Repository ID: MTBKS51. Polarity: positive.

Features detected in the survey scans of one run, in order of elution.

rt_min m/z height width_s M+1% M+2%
13.96 572.441 4.3e1 9 - -
13.96 466.421 3.1e1 7 - -
13.96 142.992 3.1e1 25 - -
13.97 658.517 1.1e2 10 - -
13.97 540.452 3.4e1 5 - -
13.97 154.969 2.9e1 4 - -
13.98 702.541 1.0e2 42 - -
13.99 747.570 5.1e1 13 - -
13.99 439.402 3.6e1 4 - -
13.99 243.889 3.2e1 3 - -
13.99 464.424 3.1e1 11 - -
13.99 443.336 2.9e1 6 - -
13.99 158.969 3.7e1 5 - -
14.00 186.978 5.7e1 7 - -
14.00 223.987 5.6e1 6 - -
14.01 156.991 3.8e1 17 - -
14.02 143.963 6.4e1 19 - -
14.02 703.540 5.1e1 25 - -
14.02 366.323 3.6e1 3 - -
14.03 421.360 2.9e1 5 - -
14.04 659.520 5.6e1 27 - -
14.04 529.440 3.2e1 4 - -
14.05 186.983 6.5e1 7 - -
14.05 436.395 3.8e1 7 - -
14.05 426.405 3.3e1 12 - -
14.05 498.412 3.6e1 6 47 -
14.05 542.425 3.4e1 4 - -
14.05 142.994 3.4e1 5 - -
14.06 512.419 4.1e1 11 - -
14.06 448.395 3.4e1 2 - -
14.06 716.551 3.0e1 18 - -
14.08 571.460 5.0e1 12 - -
14.08 421.352 3.5e1 8 - -
14.09 424.380 6.9e1 16 - -
14.09 153.954 4.3e1 25 - -
14.09 443.338 3.7e1 9 - -
14.09 113.965 2.9e1 12 - -
14.10 572.445 4.8e1 6 - -
14.10 380.333 3.2e1 5 - -
14.10 443.325 3.0e1 6 - -
14.10 450.405 4.9e1 12 - -
14.10 422.374 4.2e1 11 - -
14.10 465.408 4.0e1 5 - -
14.10 464.421 3.8e1 5 - -
14.11 140.997 6.0e1 41 - -
14.11 284.913 4.3e1 23 - -
14.11 426.410 4.0e1 14 - -
14.11 394.353 3.7e1 7 - -
14.11 672.524 3.6e1 4 - -
14.11 158.969 3.4e1 6 - -
14.12 408.367 5.6e1 17 - -
14.12 834.615 3.2e1 8 53 -
14.13 478.433 3.5e1 3 - -
14.13 760.577 3.2e1 15 - -
14.13 529.435 2.9e1 4 - -
14.14 410.355 5.8e1 2 - -
14.14 498.400 4.4e1 6 - -
14.14 747.576 4.2e1 13 - -
14.15 452.406 8.4e1 16 - -
14.15 615.492 5.4e1 21 - -
14.16 340.358 3.8e1 9 - -
14.16 379.306 3.3e1 11 - -
14.16 526.430 1.1e2 7 - -
14.16 450.412 4.7e1 5 - -
14.16 396.342 4.5e1 33 - -
14.17 399.310 2.9e1 5 - -
14.18 540.452 5.0e1 4 - -
14.18 496.422 4.9e1 4 - -
14.18 464.417 4.7e1 5 - -
14.20 526.435 1.2e2 35 - -
14.21 512.412 4.6e1 14 - -
14.21 410.358 6.6e1 8 - -
14.21 529.443 4.2e1 4 - -
14.21 462.408 3.9e1 13 - -
14.21 672.534 3.4e1 5 - -
14.22 661.233 1.1e2 11 51 -
14.22 496.433 5.1e1 4 - -
14.22 476.425 4.8e1 13 - -
14.22 527.440 4.7e1 11 - -
14.22 509.407 3.1e1 7 - -
14.23 421.358 3.6e1 4 - -
14.23 641.492 3.3e1 10 - -
14.24 571.471 5.5e1 9 - -
14.24 366.323 4.3e1 8 - -
14.24 149.025 4.1e1 25 - -
14.24 243.889 3.8e1 8 - -
14.24 335.279 3.7e1 8 - -
14.24 377.325 3.6e1 16 - -
14.24 716.564 3.0e1 5 - -
14.25 482.407 9.7e1 15 - -
14.25 356.391 5.0e1 12 - -
14.25 448.393 3.3e1 7 - -
14.26 223.990 6.6e1 27 - -
14.26 468.399 5.0e1 4 - -
14.26 478.432 3.3e1 4 - -
14.26 504.460 2.9e1 4 - -
14.27 498.409 4.7e1 10 - -
14.27 678.258 3.7e1 13 - -
14.27 154.968 3.1e1 9 - -
14.27 658.516 1.1e2 32 - -
